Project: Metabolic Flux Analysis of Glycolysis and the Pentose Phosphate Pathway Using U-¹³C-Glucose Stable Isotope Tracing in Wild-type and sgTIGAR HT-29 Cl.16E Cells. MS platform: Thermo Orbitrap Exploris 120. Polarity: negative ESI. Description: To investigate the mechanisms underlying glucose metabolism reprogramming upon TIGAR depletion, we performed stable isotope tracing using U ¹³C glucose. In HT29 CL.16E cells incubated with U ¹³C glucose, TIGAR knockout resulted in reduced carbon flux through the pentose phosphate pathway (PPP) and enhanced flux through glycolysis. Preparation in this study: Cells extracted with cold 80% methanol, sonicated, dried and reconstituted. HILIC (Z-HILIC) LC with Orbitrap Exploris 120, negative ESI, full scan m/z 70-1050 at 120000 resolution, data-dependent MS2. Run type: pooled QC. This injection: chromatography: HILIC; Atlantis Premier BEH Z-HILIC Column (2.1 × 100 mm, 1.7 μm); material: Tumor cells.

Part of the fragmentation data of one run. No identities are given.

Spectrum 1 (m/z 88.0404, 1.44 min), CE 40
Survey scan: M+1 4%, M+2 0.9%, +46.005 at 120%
88.040 : 100
57.546 : 5

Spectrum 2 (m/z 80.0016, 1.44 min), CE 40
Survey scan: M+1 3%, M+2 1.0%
80.002 : 100
71.153 : 2

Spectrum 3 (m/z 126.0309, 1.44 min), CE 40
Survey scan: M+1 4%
126.031 : 100
113.973 : 32
77.382 : 27
61.246 : 27

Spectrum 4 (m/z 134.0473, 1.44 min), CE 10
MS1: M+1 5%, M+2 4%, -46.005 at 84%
134.047 : 100
107.024 : 2

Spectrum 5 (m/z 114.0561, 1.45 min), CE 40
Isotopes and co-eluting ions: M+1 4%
114.056 : 100
79.629 : 5
96.016 : 5
53.173 : 5
57.579 : 5
95.355 : 4
54.774 : 4
77.230 : 4
60.316 : 4
74.423 : 4
58.853 : 4

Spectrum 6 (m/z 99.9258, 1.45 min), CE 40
99.926 : 100
72.993 : 15
51.102 : 6
76.443 : 6

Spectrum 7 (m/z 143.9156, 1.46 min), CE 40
61.988 : 100
99.926 : 26
117.021 : 4
143.916 : 4

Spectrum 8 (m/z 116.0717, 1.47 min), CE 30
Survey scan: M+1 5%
116.072 : 100
99.926 : 21

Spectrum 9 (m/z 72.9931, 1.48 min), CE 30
72.993 : 100
54.558 : 10

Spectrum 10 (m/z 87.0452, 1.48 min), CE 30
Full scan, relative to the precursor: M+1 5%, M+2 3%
87.045 : 100
68.824 : 3
50.333 : 3
51.699 : 3

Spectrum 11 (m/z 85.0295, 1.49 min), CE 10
85.030 : 100
57.993 : 27

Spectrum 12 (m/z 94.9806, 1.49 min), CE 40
76.970 : 100
94.981 : 91

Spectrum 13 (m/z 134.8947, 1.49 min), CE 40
134.895 : 100
66.010 : 12
108.032 : 4
99.926 : 4
93.021 : 4
92.026 : 3
61.942 : 2

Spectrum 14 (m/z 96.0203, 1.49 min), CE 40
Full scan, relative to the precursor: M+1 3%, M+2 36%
96.020 : 100
68.014 : 5
82.471 : 2
59.318 : 2

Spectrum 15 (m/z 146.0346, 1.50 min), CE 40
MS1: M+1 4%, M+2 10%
61.988 : 100
66.010 : 29
146.036 : 22
119.024 : 7
118.016 : 6
92.013 : 4
50.027 : 3
116.106 : 2
120.030 : 2
69.919 : 2

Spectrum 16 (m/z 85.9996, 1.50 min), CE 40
86.000 : 100
56.707 : 6
73.213 : 6
51.651 : 6
61.559 : 6
70.566 : 6

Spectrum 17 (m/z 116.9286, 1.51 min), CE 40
90.010 : 100
100.926 : 64
74.025 : 33
66.010 : 20
55.006 : 12

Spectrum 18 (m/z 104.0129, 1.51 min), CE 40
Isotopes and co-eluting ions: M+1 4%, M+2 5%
104.013 : 100
61.988 : 10
57.113 : 6
85.920 : 5
63.406 : 5

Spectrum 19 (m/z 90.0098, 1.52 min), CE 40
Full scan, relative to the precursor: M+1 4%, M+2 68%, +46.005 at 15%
90.010 : 100
50.029 : 8
50.282 : 7
53.053 : 7
86.576 : 7
54.149 : 7

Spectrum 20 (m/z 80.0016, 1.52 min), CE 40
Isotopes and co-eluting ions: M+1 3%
80.002 : 100
66.942 : 12

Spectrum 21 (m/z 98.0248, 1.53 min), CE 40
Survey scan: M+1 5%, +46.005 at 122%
98.025 : 100
57.202 : 10
75.665 : 9
64.335 : 9
63.999 : 9
61.558 : 9
56.083 : 8

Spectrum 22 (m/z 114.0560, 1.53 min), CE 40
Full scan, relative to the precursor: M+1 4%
114.056 : 100
82.392 : 5

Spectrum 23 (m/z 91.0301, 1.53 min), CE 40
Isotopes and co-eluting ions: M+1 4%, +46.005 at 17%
91.030 : 100
50.004 : 31

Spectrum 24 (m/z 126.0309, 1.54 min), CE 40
126.031 : 100
62.091 : 25

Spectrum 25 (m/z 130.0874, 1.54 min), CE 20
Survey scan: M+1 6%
130.087 : 100
61.988 : 10

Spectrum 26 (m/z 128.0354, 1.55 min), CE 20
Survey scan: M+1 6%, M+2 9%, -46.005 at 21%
128.035 : 100
99.994 : 5

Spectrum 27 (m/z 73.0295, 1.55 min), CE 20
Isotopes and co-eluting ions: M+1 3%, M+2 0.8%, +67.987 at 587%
60.613 : 100
65.416 : 99

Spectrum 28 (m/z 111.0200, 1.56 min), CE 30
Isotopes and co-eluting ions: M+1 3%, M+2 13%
111.020 : 100
111.031 : 29
111.010 : 19
111.000 : 15

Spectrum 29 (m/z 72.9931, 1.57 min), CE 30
72.993 : 100
69.816 : 14

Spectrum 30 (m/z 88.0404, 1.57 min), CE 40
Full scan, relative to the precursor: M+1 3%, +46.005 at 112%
88.040 : 100
54.601 : 6
52.377 : 5

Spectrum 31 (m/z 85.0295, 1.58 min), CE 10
85.030 : 100
57.041 : 11

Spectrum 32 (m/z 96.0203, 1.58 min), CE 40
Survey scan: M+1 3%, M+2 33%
96.020 : 100
67.094 : 3
58.056 : 2

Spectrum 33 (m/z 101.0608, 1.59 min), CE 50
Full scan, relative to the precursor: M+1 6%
101.061 : 100
59.014 : 2

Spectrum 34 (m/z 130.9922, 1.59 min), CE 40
61.988 : 100
59.014 : 9
130.992 : 5
65.053 : 3
75.078 : 3

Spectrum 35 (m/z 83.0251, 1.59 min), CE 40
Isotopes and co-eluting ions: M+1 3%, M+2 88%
83.025 : 100
69.394 : 10

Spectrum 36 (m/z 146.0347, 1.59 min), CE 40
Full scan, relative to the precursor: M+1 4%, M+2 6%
61.988 : 100
66.010 : 16
146.036 : 13
119.024 : 5
118.016 : 4
92.013 : 2

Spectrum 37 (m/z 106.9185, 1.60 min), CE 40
106.919 : 100
65.015 : 9
90.924 : 8
65.998 : 7
75.940 : 5

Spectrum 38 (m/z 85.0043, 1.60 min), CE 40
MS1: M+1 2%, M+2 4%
73.897 : 100
54.134 : 89

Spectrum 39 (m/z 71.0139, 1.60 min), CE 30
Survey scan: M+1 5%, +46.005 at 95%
71.014 : 100

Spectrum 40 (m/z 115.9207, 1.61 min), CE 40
115.921 : 100
99.926 : 24

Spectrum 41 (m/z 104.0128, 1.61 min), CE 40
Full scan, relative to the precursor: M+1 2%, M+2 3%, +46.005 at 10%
104.013 : 100
82.984 : 4

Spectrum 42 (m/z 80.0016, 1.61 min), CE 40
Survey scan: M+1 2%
80.002 : 100
53.239 : 13
65.824 : 13
58.922 : 13

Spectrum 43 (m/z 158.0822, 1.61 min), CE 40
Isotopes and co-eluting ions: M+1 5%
158.082 : 100
59.815 : 13

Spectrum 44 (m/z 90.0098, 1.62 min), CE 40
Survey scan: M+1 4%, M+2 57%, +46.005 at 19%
90.010 : 100

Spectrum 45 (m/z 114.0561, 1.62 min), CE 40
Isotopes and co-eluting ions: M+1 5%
114.056 : 100
64.352 : 5
67.040 : 5

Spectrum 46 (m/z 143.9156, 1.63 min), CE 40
61.988 : 100
99.926 : 46
117.021 : 12
143.916 : 9
90.010 : 5
96.023 : 4
131.966 : 3

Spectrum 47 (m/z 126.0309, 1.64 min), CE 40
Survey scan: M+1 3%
126.031 : 100
80.080 : 28
71.370 : 24

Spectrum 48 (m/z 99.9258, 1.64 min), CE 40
99.926 : 100
73.871 : 8
95.082 : 7
50.374 : 7
59.437 : 7

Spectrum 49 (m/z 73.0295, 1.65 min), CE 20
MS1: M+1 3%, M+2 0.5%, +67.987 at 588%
57.993 : 100
52.402 : 86
56.421 : 81

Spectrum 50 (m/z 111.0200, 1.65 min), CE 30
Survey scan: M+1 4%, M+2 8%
111.020 : 100
61.989 : 49

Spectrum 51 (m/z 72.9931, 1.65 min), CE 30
72.993 : 100
61.163 : 15

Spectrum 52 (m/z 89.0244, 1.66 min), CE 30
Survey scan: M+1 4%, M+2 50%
89.024 : 100
65.407 : 4
67.520 : 4

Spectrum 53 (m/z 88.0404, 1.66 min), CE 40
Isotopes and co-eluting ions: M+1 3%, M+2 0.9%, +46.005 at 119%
88.040 : 100
86.084 : 5
50.505 : 5
64.291 : 4
56.796 : 4

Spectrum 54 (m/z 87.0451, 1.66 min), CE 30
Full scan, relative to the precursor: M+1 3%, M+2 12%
87.045 : 100
87.009 : 45

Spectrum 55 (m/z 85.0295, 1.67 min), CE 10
85.030 : 100
57.993 : 8

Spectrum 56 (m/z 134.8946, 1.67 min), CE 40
134.895 : 100
66.010 : 43
108.032 : 24
93.021 : 23
99.926 : 4
92.025 : 3

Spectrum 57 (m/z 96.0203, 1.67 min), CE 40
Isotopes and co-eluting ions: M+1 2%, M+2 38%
96.020 : 100
57.312 : 2
67.952 : 2

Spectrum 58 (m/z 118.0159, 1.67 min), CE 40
118.016 : 100
90.010 : 38
100.926 : 19
66.010 : 7
74.025 : 7
64.007 : 5
70.928 : 4
111.898 : 4

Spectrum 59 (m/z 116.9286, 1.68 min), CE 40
90.010 : 100
100.926 : 67
74.025 : 35
66.010 : 22

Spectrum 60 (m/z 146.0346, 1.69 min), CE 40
61.988 : 100
66.010 : 26
146.037 : 19
119.024 : 6
118.016 : 5
92.013 : 4
101.950 : 2

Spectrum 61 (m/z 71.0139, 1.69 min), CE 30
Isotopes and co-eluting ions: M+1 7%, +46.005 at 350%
71.014 : 100
60.477 : 16

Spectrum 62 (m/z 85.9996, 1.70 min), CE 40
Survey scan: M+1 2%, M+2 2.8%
86.000 : 100
75.057 : 9

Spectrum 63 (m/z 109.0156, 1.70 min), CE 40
109.016 : 100
66.010 : 12

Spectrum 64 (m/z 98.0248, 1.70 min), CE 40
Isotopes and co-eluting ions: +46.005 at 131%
98.025 : 100
79.962 : 11
71.395 : 9
71.846 : 9

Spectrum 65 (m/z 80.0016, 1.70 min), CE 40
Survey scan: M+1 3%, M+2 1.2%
80.002 : 100

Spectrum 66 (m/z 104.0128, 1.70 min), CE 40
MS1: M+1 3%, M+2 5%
104.013 : 100
61.989 : 11
70.015 : 5
59.838 : 5
70.128 : 5
91.835 : 5

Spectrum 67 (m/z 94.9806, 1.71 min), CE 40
76.970 : 100
94.981 : 67
68.014 : 17
86.010 : 12

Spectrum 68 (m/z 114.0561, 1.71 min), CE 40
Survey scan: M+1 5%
114.056 : 100
114.020 : 7

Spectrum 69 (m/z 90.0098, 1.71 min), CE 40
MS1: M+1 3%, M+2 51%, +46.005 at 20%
90.010 : 100
81.656 : 9
62.003 : 7
60.814 : 7

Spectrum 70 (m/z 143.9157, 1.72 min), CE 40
61.988 : 100
99.926 : 22
143.916 : 4
117.021 : 3

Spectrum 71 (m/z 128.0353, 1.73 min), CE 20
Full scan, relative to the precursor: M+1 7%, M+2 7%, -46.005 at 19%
128.036 : 100
75.887 : 4
54.909 : 4

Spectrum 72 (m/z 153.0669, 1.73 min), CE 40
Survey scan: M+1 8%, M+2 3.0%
108.139 : 100
71.684 : 98
81.877 : 91

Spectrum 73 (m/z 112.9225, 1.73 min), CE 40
68.996 : 100
112.923 : 7

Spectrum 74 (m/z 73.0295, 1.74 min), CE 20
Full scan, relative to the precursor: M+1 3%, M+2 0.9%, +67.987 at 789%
67.956 : 100
